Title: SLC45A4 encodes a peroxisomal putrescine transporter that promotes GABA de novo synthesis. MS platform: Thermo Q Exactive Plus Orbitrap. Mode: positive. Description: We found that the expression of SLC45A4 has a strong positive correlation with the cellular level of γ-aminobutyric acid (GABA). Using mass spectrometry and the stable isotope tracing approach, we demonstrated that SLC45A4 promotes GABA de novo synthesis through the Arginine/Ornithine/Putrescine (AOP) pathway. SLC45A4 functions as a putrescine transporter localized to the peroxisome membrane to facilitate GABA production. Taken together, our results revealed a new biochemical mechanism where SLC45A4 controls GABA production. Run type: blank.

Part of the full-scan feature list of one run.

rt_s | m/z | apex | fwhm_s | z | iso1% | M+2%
5 | 87.092 | 2.1e6 | 10 | - | - | -
6 | 115.123 | 5.1e5 | 14 | - | - | -
8 | 184.003 | 1.4e5 | 82 | - | - | -
9 | 73.077 | 6.1e4 | 10 | - | - | -
48 | 224.979 | 1.6e5 | 79 | - | - | -
58 | 250.177 | 5.8e4 | 50 | - | - | -
67 | 107.967 | 1.9e5 | 78 | - | - | -
70 | 891.275 | 1.0e5 | 8 | - | - | -
70 | 998.286 | 9.6e4 | 7 | 1 | 91 | -
70 | 924.267 | 2.7e5 | 7 | 1 | 79 | 74
70 | 853.248 | 2.1e5 | 7 | - | - | -
70 | 807.260 | 5.8e4 | 5 | - | - | -
70 | 804.261 | 1.8e5 | 8 | 1 | 79 | 61
70 | 743.238 | 1.8e5 | 9 | 1 | 76 | 68
70 | 801.550 | 7.3e4 | 7 | - | - | -
70 | 855.204 | 5.4e4 | 7 | - | - | -
71 | 776.230 | 1.4e6 | 7 | 1 | 69 | 54
71 | 612.162 | 2.0e5 | 6 | - | - | -
71 | 818.257 | 1.5e5 | 6 | 1 | 76 | 34
71 | 878.280 | 9.9e4 | 8 | 1 | 82 | 68
71 | 797.159 | 9.6e4 | 6 | 1 | 67 | 54
71 | 892.275 | 8.3e4 | 9 | 1 | 82 | 65
71 | 633.188 | 7.7e4 | 6 | - | - | -
71 | 382.968 | 5.3e4 | 82 | - | - | -
71 | 702.212 | 2.8e6 | 7 | 1 | 61 | 45
71 | 850.249 | 6.4e5 | 7 | 1 | 76 | 64
71 | 681.482 | 4.3e5 | 7 | - | - | -
71 | 663.452 | 3.3e5 | 8 | 1 | 47 | 14
71 | 707.167 | 2.5e5 | 7 | 1 | 68 | 47
71 | 721.505 | 2.4e5 | 6 | 1 | 49 | -
71 | 536.164 | 2.3e5 | 7 | 1 | 37 | -
71 | 723.141 | 1.7e5 | 7 | 1 | 68 | 54
71 | 817.257 | 1.6e5 | 7 | - | - | -
71 | 781.185 | 1.3e5 | 6 | 1 | 73 | -
71 | 854.247 | 1.1e5 | 7 | 1 | 38 | -
71 | 730.243 | 3.4e5 | 8 | 1 | 67 | 49
71 | 708.510 | 2.3e5 | 6 | 1 | 51 | -
71 | 669.220 | 1.8e5 | 8 | 1 | 61 | -
71 | 685.434 | 1.4e5 | 6 | 1 | 47 | -
71 | 614.138 | 6.4e4 | 4 | - | - | -
71 | 928.266 | 5.4e4 | 6 | - | - | -
72 | 537.148 | 2.5e5 | 6 | - | - | -
72 | 519.138 | 1.0e5 | 7 | - | - | -
72 | 686.178 | 9.7e4 | 7 | 1 | 56 | -
72 | 746.237 | 6.3e4 | 7 | - | - | -
72 | 672.219 | 5.7e4 | 5 | - | - | -
72 | 568.190 | 5.3e4 | 4 | - | - | -
72 | 554.175 | 5.3e6 | 7 | 1 | 48 | 30
72 | 628.193 | 4.5e6 | 7 | 1 | 54 | 37
72 | 371.100 | 1.4e6 | 7 | 1 | 27 | -
72 | 680.479 | 8.3e5 | 8 | - | - | -
72 | 582.206 | 7.3e5 | 8 | 1 | 50 | 34
72 | 656.224 | 5.5e5 | 8 | 1 | 62 | 41
72 | 445.119 | 5.5e5 | 7 | 1 | 37 | 27
72 | 633.149 | 4.4e5 | 7 | 1 | 56 | 38
72 | 649.122 | 2.5e5 | 7 | 1 | 54 | 44
72 | 483.153 | 1.9e5 | 6 | - | - | -
72 | 613.163 | 1.3e5 | 6 | 1 | 50 | -
72 | 347.958 | 1.0e5 | 79 | - | - | -
72 | 682.485 | 9.6e4 | 8 | - | - | -
72 | 647.457 | 9.5e4 | 8 | 1 | 50 | -
72 | 595.201 | 7.9e4 | 8 | - | - | -
72 | 783.186 | 7.6e4 | 7 | - | - | -
72 | 610.183 | 6.4e4 | 9 | - | - | -
72 | 429.088 | 5.8e4 | 7 | - | - | -
72 | 447.099 | 5.5e4 | 6 | - | - | -
72 | 632.190 | 2.6e5 | 6 | - | - | -
72 | 265.955 | 2.4e5 | 81 | - | - | -
72 | 114.073 | 1.1e5 | 6 | - | - | -
72 | 225.060 | 8.4e4 | 7 | - | - | -
72 | 484.253 | 7.4e4 | 8 | - | - | -
72 | 636.147 | 7.4e4 | 5 | - | - | -
72 | 684.201 | 6.3e4 | 10 | - | - | -
72 | 540.123 | 6.1e4 | 6 | - | - | -
73 | 559.130 | 7.0e5 | 7 | 1 | 47 | 31
73 | 575.104 | 2.5e5 | 7 | 1 | 47 | 38
73 | 538.145 | 2.3e5 | 6 | - | - | -
73 | 501.086 | 2.1e5 | 7 | 1 | 44 | 31
73 | 167.055 | 1.1e5 | 8 | - | - | -
73 | 248.058 | 8.0e4 | 7 | - | - | -
73 | 494.172 | 6.2e4 | 4 | - | - | -
73 | 299.061 | 5.4e4 | 7 | - | - | -
73 | 480.156 | 2.8e6 | 7 | 1 | 37 | 23
73 | 463.130 | 1.7e6 | 7 | 1 | 40 | 23
73 | 485.112 | 8.9e5 | 7 | 1 | 38 | 22
73 | 223.063 | 8.1e5 | 7 | - | - | -
73 | 508.188 | 5.5e5 | 7 | 1 | 46 | 26
73 | 373.097 | 2.2e5 | 7 | 1 | 25 | -
73 | 336.237 | 2.1e5 | 6 | - | - | -
73 | 190.071 | 2.0e5 | 8 | - | - | -
73 | 539.144 | 1.4e5 | 7 | 1 | 53 | -
73 | 299.078 | 9.5e4 | 5 | - | - | -
73 | 484.150 | 7.1e4 | 6 | - | - | -
73 | 505.086 | 5.4e4 | 4 | - | - | -
73 | 520.138 | 5.4e4 | 5 | - | - | -
73 | 389.111 | 1.2e6 | 6 | 1 | 29 | 19
73 | 308.206 | 8.2e5 | 6 | 1 | 18 | -
73 | 297.082 | 6.1e5 | 7 | - | - | -
73 | 406.138 | 5.4e5 | 6 | 1 | 29 | 17
73 | 298.081 | 1.2e5 | 6 | - | - | -
73 | 281.049 | 7.9e4 | 8 | - | - | -
74 | 411.093 | 5.0e5 | 6 | 1 | 30 | 20
74 | 291.179 | 3.8e5 | 6 | 1 | 15 | -
74 | 355.069 | 1.8e5 | 7 | 1 | 32 | -
74 | 313.161 | 1.8e5 | 6 | - | - | -
74 | 337.074 | 6.9e4 | 6 | - | - | -
74 | 462.146 | 2.3e5 | 9 | - | - | -
74 | 434.169 | 1.3e5 | 7 | - | - | -
74 | 149.045 | 1.3e5 | 6 | - | - | -
74 | 427.067 | 1.3e5 | 6 | - | - | -
74 | 224.062 | 1.0e5 | 6 | - | - | -
74 | 429.961 | 7.5e4 | 53 | - | - | -
74 | 488.109 | 5.5e4 | 5 | - | - | -
74 | 280.174 | 2.0e5 | 8 | - | - | -
74 | 399.244 | 1.4e5 | 6 | - | - | -
74 | 322.077 | 9.0e4 | 7 | - | - | -
75 | 393.285 | 5.2e6 | 7 | 1 | 23 | 3
75 | 422.320 | 3.8e5 | 7 | - | - | -
75 | 414.214 | 8.7e4 | 6 | - | - | -
75 | 332.119 | 6.4e4 | 7 | - | - | -
76 | 421.316 | 1.5e6 | 8 | - | - | -
76 | 376.258 | 7.2e5 | 7 | 1 | 28 | -
76 | 398.240 | 6.6e5 | 7 | - | - | -
76 | 434.312 | 3.7e5 | 8 | 1 | 27 | -
78 | 225.029 | 7.4e4 | 80 | - | - | -
79 | 189.969 | 8.3e4 | 78 | - | - | -
79 | 250.177 | 5.7e4 | 11 | - | - | -
81 | 109.101 | 1.5e5 | 5 | - | - | -
81 | 211.096 | 5.8e4 | 7 | - | - | -
81 | 241.177 | 6.5e4 | 4 | - | - | -
82 | 244.263 | 5.3e4 | 4 | - | - | -
83 | 304.284 | 8.9e4 | 5 | - | - | -
83 | 351.001 | 7.9e4 | 40 | - | - | -
83 | 286.948 | 7.4e4 | 51 | - | - | -
83 | 337.983 | 6.7e4 | 35 | - | - | -
83 | 508.990 | 6.0e4 | 16 | - | - | -
83 | 216.128 | 9.4e4 | 5 | - | - | -
83 | 270.001 | 5.9e4 | 18 | - | - | -
84 | 436.943 | 6.9e4 | 10 | - | - | -
84 | 317.958 | 5.5e4 | 16 | - | - | -
84 | 315.963 | 1.4e5 | 12 | - | - | -
84 | 201.996 | 6.6e4 | 14 | - | - | -
84 | 215.125 | 9.0e5 | 6 | - | - | -
84 | 379.993 | 8.8e5 | 15 | 1 | 11 | -
84 | 182.025 | 3.1e5 | 21 | - | - | -
84 | 304.007 | 2.0e5 | 12 | - | - | -
84 | 345.987 | 2.0e5 | 13 | - | - | -
84 | 297.006 | 1.5e5 | 23 | - | - | -
84 | 678.905 | 5.6e4 | 13 | - | - | -
84 | 457.958 | 5.5e4 | 16 | - | - | -
84 | 288.944 | 5.5e4 | 25 | - | - | -
85 | 223.058 | 2.4e5 | 20 | - | - | -
85 | 356.989 | 1.2e5 | 12 | - | - | -
85 | 224.008 | 9.9e4 | 16 | - | - | -
85 | 266.172 | 8.1e4 | 7 | - | - | -
85 | 152.948 | 7.1e4 | 6 | - | - | -
85 | 383.986 | 5.9e4 | 11 | - | - | -
85 | 195.031 | 5.8e4 | 15 | - | - | -
85 | 205.993 | 5.6e4 | 6 | - | - | -
85 | 339.970 | 2.0e5 | 15 | - | - | -
85 | 139.018 | 1.6e5 | 20 | - | - | -
85 | 281.951 | 1.3e5 | 16 | - | - | -
85 | 503.976 | 8.1e4 | 11 | - | - | -
85 | 116.107 | 6.9e4 | 24 | - | - | -
85 | 184.024 | 6.5e4 | 20 | - | - | -
85 | 602.919 | 6.2e4 | 13 | - | - | -
85 | 348.976 | 5.7e4 | 11 | - | - | -
85 | 255.980 | 2.1e5 | 25 | - | - | -
85 | 584.975 | 1.4e5 | 11 | - | - | -
85 | 189.018 | 9.3e4 | 19 | - | - | -
85 | 323.991 | 6.2e4 | 15 | - | - | -
85 | 200.946 | 6.0e4 | 19 | - | - | -
85 | 263.031 | 5.5e4 | 13 | - | - | -
86 | 297.990 | 2.2e6 | 17 | 1 | 9 | -
86 | 217.104 | 6.5e5 | 14 | - | - | -
86 | 206.077 | 3.1e5 | 27 | - | - | -
86 | 181.981 | 3.0e5 | 16 | 1 | 20 | -
86 | 455.979 | 2.2e5 | 13 | 1 | 16 | -
86 | 174.149 | 1.9e5 | 14 | - | - | -
86 | 240.975 | 1.4e5 | 21 | - | - | -
86 | 414.952 | 1.4e5 | 14 | - | - | -
86 | 356.939 | 1.2e5 | 16 | - | - | -
86 | 90.977 | 6.9e4 | 14 | - | - | -
86 | 112.087 | 6.9e4 | 20 | - | - | -
86 | 322.005 | 6.7e4 | 25 | - | - | -
86 | 520.917 | 6.7e4 | 11 | - | - | -
86 | 226.047 | 6.7e4 | 13 | - | - | -
86 | 264.977 | 6.1e4 | 14 | - | - | -
86 | 542.965 | 6.0e4 | 15 | - | - | -
86 | 354.941 | 5.9e4 | 12 | - | - | -
86 | 300.201 | 5.6e4 | 15 | - | - | -
86 | 130.122 | 5.6e4 | 16 | - | - | -
86 | 502.972 | 5.1e5 | 12 | - | - | -
86 | 266.974 | 2.0e5 | 12 | - | - | -
86 | 342.959 | 1.0e5 | 15 | - | - | -
86 | 261.130 | 9.8e4 | 12 | - | - | -
86 | 424.962 | 7.8e4 | 12 | - | - | -
86 | 362.982 | 6.5e4 | 20 | - | - | -
86 | 427.990 | 6.1e4 | 18 | - | - | -
86 | 338.967 | 2.3e6 | 15 | - | - | -
